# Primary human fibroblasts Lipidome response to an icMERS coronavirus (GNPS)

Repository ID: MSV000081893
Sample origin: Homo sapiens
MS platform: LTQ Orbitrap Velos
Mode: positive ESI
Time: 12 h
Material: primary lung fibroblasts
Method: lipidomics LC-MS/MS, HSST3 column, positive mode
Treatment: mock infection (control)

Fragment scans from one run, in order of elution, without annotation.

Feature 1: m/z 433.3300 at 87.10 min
99.023 67
127.007 149
141.156 151
149.031 66
154.095 51
208.981 77
210.974 88
274.335 50
275.229 222
289.139 279
293.240 59
307.232 99
318.951 198
320.948 999
321.991 120
322.933 811
324.009 69
345.129 60
373.282 74
375.401 73
415.359 331
416.316 205

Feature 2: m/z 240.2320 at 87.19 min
100.128 384
114.121 16
138.173 29
156.183 13
169.121 24
180.137 177
181.185 999
182.071 57
184.154 11
207.230 13

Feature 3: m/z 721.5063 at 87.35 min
100.134 51
106.903 50
167.036 52
184.073 999
185.077 112
218.272 50
279.746 49
389.925 47
408.034 51
415.070 49
457.514 64
458.400 51
465.247 49
574.018 46
597.460 52
615.223 55
668.197 40
668.255 53

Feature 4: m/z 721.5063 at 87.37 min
184.036 169
279.102 109
519.575 94
534.937 144
571.417 127
573.508 101
580.562 210
595.436 266
597.615 120
636.291 121
637.352 111
645.418 98
647.652 106
661.459 469
662.637 153
675.598 110
685.597 252
686.813 203
702.788 214
703.698 999
704.646 569
705.537 255

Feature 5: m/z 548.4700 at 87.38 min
97.101 590
109.101 999
133.085 898
156.091 458
162.834 490
178.808 507
261.891 566
390.172 533
434.518 511
465.673 541

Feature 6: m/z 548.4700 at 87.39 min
296.199 96
306.232 139
362.237 46
401.345 60
454.234 57
460.310 86
461.397 48
463.462 125
471.383 107
472.260 65
473.760 51
475.566 555
488.440 196
489.280 227
490.465 111
503.464 50
513.055 239
529.573 107
530.524 999
531.468 773
532.270 49
539.934 85

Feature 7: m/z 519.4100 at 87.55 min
281.200 131
309.337 71
313.292 43
333.390 45
335.211 48
347.393 63
387.304 81
393.197 66
431.380 84
435.045 69
445.445 60
454.526 53
456.324 47
458.738 57
459.443 118
461.392 128
475.456 44
477.351 84
483.487 85
501.525 999
502.491 321
503.296 181

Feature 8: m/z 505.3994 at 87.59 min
281.245 140
282.139 94
283.165 182
285.273 68
287.271 59
333.385 68
355.226 67
379.296 63
403.493 92
417.256 155
421.183 106
431.331 107
445.457 232
447.437 201
448.317 80
459.445 86
461.426 120
463.424 129
469.532 131
487.525 999
488.474 141
497.041 329

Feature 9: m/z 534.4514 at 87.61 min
251.087 74
315.016 57
348.213 62
363.415 65
366.347 56
385.352 126
416.192 131
449.359 59
471.493 72
473.576 100
474.399 203
475.332 132
476.309 147
477.312 53
488.779 86
492.469 134
499.336 152
516.583 999
517.434 613
518.394 68
525.359 59
526.257 70

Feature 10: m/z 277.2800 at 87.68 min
132.087 417
146.107 999
162.998 10
165.108 16
171.207 12
193.037 18
203.102 40
221.062 37
231.206 18
235.204 34
249.213 11
259.242 130
260.146 26

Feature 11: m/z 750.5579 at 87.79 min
364.379 376
387.350 147
390.393 240
392.438 114
451.542 71
565.796 65
603.929 89
610.650 80
626.788 316
652.771 146
665.286 197
666.055 109
675.703 75
676.615 66
690.612 215
691.946 118
692.698 241
715.895 101
716.663 96
732.734 999
733.687 87
741.377 67

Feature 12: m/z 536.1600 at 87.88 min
147.065 23
149.044 409
167.055 117
221.084 97
223.063 93
225.042 22
239.094 58
281.050 586
297.081 26
299.061 999
320.919 26
326.964 24
341.017 84
344.975 129
355.069 18
358.844 18
359.028 149
415.035 556
417.856 78
451.861 20
476.869 151
503.106 93
